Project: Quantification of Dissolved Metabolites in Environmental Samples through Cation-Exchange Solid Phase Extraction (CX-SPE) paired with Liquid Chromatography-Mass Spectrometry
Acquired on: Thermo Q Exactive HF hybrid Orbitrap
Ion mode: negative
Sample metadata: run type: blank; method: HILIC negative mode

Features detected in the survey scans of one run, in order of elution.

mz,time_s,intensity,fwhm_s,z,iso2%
328.017,10,8.9e4,8,-,-
66.017,10,5.9e4,4,-,-
215.083,10,5.7e4,9,-,-
94.004,10,5.2e4,16,-,-
152.035,10,4.9e4,71,-,-
169.833,10,4.8e4,18,-,-
127.014,10,3.9e4,12,-,-
96.976,10,3.0e5,5,-,-
199.062,10,6.3e4,13,-,-
178.073,10,5.1e4,31,-,-
255.101,10,4.3e4,12,-,-
157.086,10,4.1e4,22,-,-
100.985,12,3.1e5,92,-,-
90.009,12,3.0e5,7,-,-
93.008,12,2.9e5,9,-,-
87.008,12,2.2e5,21,-,-
67.029,12,1.9e5,7,-,-
96.008,12,1.8e5,63,-,-
133.040,12,1.2e5,8,-,-
202.073,12,1.2e5,9,-,-
148.062,12,1.1e5,12,-,-
196.064,12,9.7e4,46,-,-
147.030,12,6.6e4,7,-,-
229.084,12,6.1e4,36,-,-
193.073,12,5.2e4,37,-,-
205.073,12,4.6e4,7,-,-
127.075,12,4.4e4,40,-,-
131.061,12,3.9e4,7,-,-
97.040,13,2.8e5,7,-,-
121.040,13,2.3e5,8,-,-
79.029,13,1.4e5,14,-,-
104.024,13,1.3e5,7,-,-
125.035,13,1.2e5,15,-,-
84.044,13,1.0e5,8,-,-
188.057,13,9.2e4,9,-,-
138.030,13,9.0e4,12,-,-
137.046,13,7.8e4,8,-,-
78.966,13,7.7e4,15,-,-
187.098,13,6.9e4,14,-,-
122.024,13,6.7e4,32,-,-
93.028,13,6.0e4,8,-,-
152.082,13,5.9e4,9,-,-
226.010,13,5.3e4,77,-,-
218.105,13,5.2e4,11,-,-
420.171,13,5.0e4,20,-,-
215.068,13,4.9e4,8,-,-
96.044,13,4.9e4,5,-,-
129.030,13,4.8e4,76,-,-
252.101,13,4.7e4,12,-,-
172.070,13,4.6e4,10,-,-
180.077,13,4.0e4,10,-,-
108.032,13,3.9e4,12,-,-
116.959,14,4.6e4,17,-,-
61.116,14,1.5e5,10,-,-
147.019,14,4.4e4,80,-,-
72.008,15,1.9e5,65,-,-
144.975,15,5.9e4,11,-,-
143.107,16,1.7e5,17,-,-
272.019,16,1.6e5,86,-,-
61.017,16,1.0e5,8,-,-
100.960,16,5.8e4,82,-,-
188.939,17,9.7e4,31,-,-
339.905,17,5.2e4,10,-,-
122.967,18,1.7e5,31,-,-
117.091,18,1.1e5,70,-,-
128.034,18,9.3e4,63,-,-
61.027,18,6.5e4,39,-,-
123.030,18,4.8e4,14,-,-
115.050,18,4.2e4,12,-,-
135.019,18,4.0e4,23,-,-
96.976,20,2.9e5,11,-,-
61.002,20,9.6e4,11,-,-
91.021,21,1.3e5,32,-,-
168.030,21,4.6e4,15,-,-
228.932,21,4.1e4,20,-,-
326.188,22,4.6e4,41,-,-
250.145,22,4.4e4,8,-,-
151.039,22,4.0e4,12,-,-
167.053,23,1.2e5,21,-,-
162.959,23,6.2e4,33,-,-
76.003,25,7.4e4,24,-,-
227.270,25,7.2e4,7,-,-
189.089,25,5.6e4,18,-,-
66.009,26,3.0e5,13,-,-
96.056,26,2.9e5,13,-,-
107.024,26,2.8e5,14,-,-
138.066,26,2.8e5,13,-,-
198.078,26,2.6e5,13,-,-
116.024,26,2.4e5,13,-,-
99.019,26,2.3e5,15,-,-
149.046,26,2.1e5,13,-,-
202.073,26,1.7e5,13,-,-
161.083,26,1.7e5,14,-,-
184.062,26,1.6e5,14,-,-
173.046,26,1.3e5,32,-,-
104.024,26,1.3e5,7,-,-
76.987,26,1.3e5,7,-,-
165.078,26,1.2e5,13,-,-
111.019,26,1.2e5,40,-,-
148.062,26,1.1e5,13,-,-
